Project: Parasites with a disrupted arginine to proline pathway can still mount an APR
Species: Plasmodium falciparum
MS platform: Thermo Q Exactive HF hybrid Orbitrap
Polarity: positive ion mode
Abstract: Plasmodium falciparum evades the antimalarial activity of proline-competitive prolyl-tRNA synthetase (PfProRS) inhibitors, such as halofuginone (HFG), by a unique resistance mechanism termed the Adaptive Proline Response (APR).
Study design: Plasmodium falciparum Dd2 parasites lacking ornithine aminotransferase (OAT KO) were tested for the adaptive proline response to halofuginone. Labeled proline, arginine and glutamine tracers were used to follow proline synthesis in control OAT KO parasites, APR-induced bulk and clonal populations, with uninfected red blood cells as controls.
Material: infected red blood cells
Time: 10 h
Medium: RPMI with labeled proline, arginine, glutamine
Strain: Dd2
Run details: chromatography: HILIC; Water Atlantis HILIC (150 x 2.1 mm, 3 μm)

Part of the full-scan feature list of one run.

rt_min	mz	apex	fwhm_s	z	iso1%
1.97	536.503	5.8e5	3	1	38
1.97	560.500	4.3e5	2	1	43
1.97	510.487	3.9e5	3	1	32
1.97	107.085	1.1e6	2	-	-
1.98	295.117	1.6e6	4	1	15
1.98	163.075	9.5e5	4	1	11
1.98	637.623	9.2e5	3	1	41
1.98	666.332	7.7e5	3	1	35
1.98	133.065	7.0e5	3	-	-
1.98	239.127	6.5e5	4	1	22
1.99	397.200	1.7e6	4	1	26
1.99	103.801	1.1e6	4	-	-
1.99	488.300	9.7e5	3	1	32
1.99	103.802	9.5e5	4	-	-
1.99	108.058	6.2e5	4	-	-
1.99	275.257	4.8e5	3	-	-
1.99	453.166	3.8e5	3	-	-
1.99	107.085	1.4e6	3	1	9
1.99	91.054	1.3e6	4	-	-
1.99	108.059	5.2e5	4	-	-
2.00	228.195	1.9e6	3	1	15
2.00	244.190	1.3e6	3	-	-
2.00	478.264	7.2e5	3	1	26
2.00	208.169	5.8e5	3	1	14
2.00	123.081	5.5e5	8	-	-
2.00	455.188	4.7e5	3	1	26
2.00	261.242	4.6e5	2	-	-
2.00	433.206	4.6e5	3	-	-
2.01	226.180	3.0e6	4	1	15
2.01	387.192	2.9e6	3	1	26
2.01	209.153	5.2e5	6	1	19
2.01	247.226	1.1e6	4	1	18
2.01	420.346	4.5e5	3	-	-
2.03	102.128	2.5e6	8	-	-
2.03	74.096	1.5e6	6	1	6
2.03	542.249	3.7e5	3	1	50
2.04	269.128	9.2e5	8	-	-
2.04	192.138	2.1e6	2	1	11
2.05	237.992	1.5e6	4	-	-
2.05	283.050	9.1e5	3	-	-
